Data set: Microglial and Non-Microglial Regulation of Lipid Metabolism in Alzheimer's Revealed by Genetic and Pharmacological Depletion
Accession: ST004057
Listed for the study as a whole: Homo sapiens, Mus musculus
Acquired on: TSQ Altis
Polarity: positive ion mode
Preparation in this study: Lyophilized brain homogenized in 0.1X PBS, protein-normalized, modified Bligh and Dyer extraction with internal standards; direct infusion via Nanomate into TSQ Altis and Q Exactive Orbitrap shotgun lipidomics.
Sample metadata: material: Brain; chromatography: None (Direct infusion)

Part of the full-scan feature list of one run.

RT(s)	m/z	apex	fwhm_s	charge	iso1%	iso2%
362	706.2	3.8e5	10	-	-	-
362	606.1	3.3e5	6	-	-	-
363	691.8	3.1e5	6	-	-	-
364	874.5	5.4e5	13	-	-	-
364	896.5	3.8e5	34	-	-	-
364	805.2	3.2e5	6	-	-	-
364	906.5	5.4e5	7	-	-	-
364	630.8	3.2e5	12	-	-	-
365	915.5	7.1e5	3	-	-	-
366	963.5	3.5e5	26	-	-	-
367	778.7	4.3e5	6	-	-	-
368	921.4	8.6e5	6	-	-	-
368	754.2	7.4e5	15	-	-	-
368	920.5	5.2e5	3	-	-	-
369	967.2	3.7e5	9	-	-	-
369	763.7	3.7e5	14	-	-	-
370	745.3	4.0e5	11	-	-	-
371	671.3	6.5e5	4	-	-	-
371	999.4	4.3e5	6	-	-	-
372	762.5	7.8e5	68	-	-	-
372	964.6	3.2e5	27	1	71	-
372	711.4	8.3e5	42	-	-	-
372	748.1	3.8e5	7	-	-	-
372	826.1	3.3e5	10	-	-	-
373	614.9	3.2e5	8	-	-	-
374	761.5	8.8e5	7	-	-	-
374	629.5	4.2e5	59	-	-	-
374	730.9	3.3e5	8	-	-	-
375	750.5	6.1e5	12	-	-	-
375	623.8	4.0e5	25	-	-	-
375	943.3	3.6e5	9	-	-	-
376	780.7	7.6e5	11	-	-	-
376	638.4	3.3e5	43	-	-	-
376	910.8	6.1e5	5	-	-	-
376	877.6	3.4e5	332	-	-	-
376	912.6	3.3e5	56	-	-	-
377	925.4	4.3e5	6	1	79	-
378	721.8	3.8e5	4	-	-	-
378	657.4	3.4e5	6	-	-	-
378	658.3	3.4e5	16	-	-	-
379	898.5	4.0e5	47	-	-	-
379	749.6	3.2e5	38	-	-	-
380	847.5	6.6e5	20	-	-	-
380	914.7	3.2e5	4	-	-	-
380	641.7	3.2e5	26	-	-	-
380	659.6	3.8e5	31	1	64	-
380	932.7	3.7e5	30	-	-	-
381	882.4	6.7e5	6	-	-	-
381	630.4	5.5e5	6	-	-	-
382	687.6	3.6e5	12	-	-	-
383	715.5	3.8e5	13	-	-	-
383	714.9	3.4e5	10	-	-	-
383	716.3	3.4e5	5	-	-	-
383	605.1	3.3e5	14	-	-	-
384	941.5	3.9e5	14	-	-	-
384	612.4	3.7e5	30	-	-	-
384	611.7	3.6e5	22	-	-	-
384	727.3	8.1e5	3	-	-	-
384	606.1	4.3e5	11	-	-	-
384	732.5	3.3e5	26	-	-	-
385	662.6	3.7e5	5	1	64	-
385	976.3	3.5e5	10	-	-	-
386	720.5	6.4e5	4	-	-	-
387	691.4	4.6e5	20	-	-	-
388	942.5	3.2e5	16	-	-	-
389	888.4	3.2e5	22	-	-	-
390	902.7	7.7e5	5	-	-	-
390	708.0	3.3e5	18	-	-	-
390	777.1	3.2e5	17	-	-	-
391	996.6	4.8e5	4	-	-	-
391	639.6	3.6e5	8	-	-	-
392	901.8	5.8e5	5	-	-	-
392	750.3	4.2e5	12	1	60	-
392	745.5	4.0e5	27	-	-	-
393	710.7	4.3e5	9	-	-	-
393	748.2	3.6e5	14	-	-	-
394	718.1	6.6e5	3	-	-	-
394	870.5	4.5e5	30	-	-	-
394	640.5	3.2e5	65	-	-	-
395	648.5	4.4e5	19	-	-	-
395	647.5	3.8e5	13	-	-	-
396	750.7	3.9e5	5	-	-	-
396	665.6	3.6e5	8	-	-	-
396	746.0	3.3e5	11	-	-	-
397	844.7	3.8e5	6	-	-	-
397	962.4	3.2e5	6	-	-	-
398	758.8	3.6e5	5	-	-	-
400	710.5	1.0e6	5	-	-	-
400	709.7	5.2e5	14	-	-	-
402	830.7	3.6e5	9	-	-	-
403	807.8	5.0e5	10	-	-	-
407	684.6	3.4e5	35	-	-	-
408	751.0	3.6e5	12	-	-	-
409	776.4	4.8e5	14	-	-	-
411	989.8	4.1e5	6	-	-	-
412	691.5	3.8e5	10	-	-	-
412	895.3	3.3e5	11	-	-	-
412	625.7	3.3e5	29	-	-	-
414	856.6	3.6e5	8	-	-	-
414	988.5	3.6e5	28	-	-	-
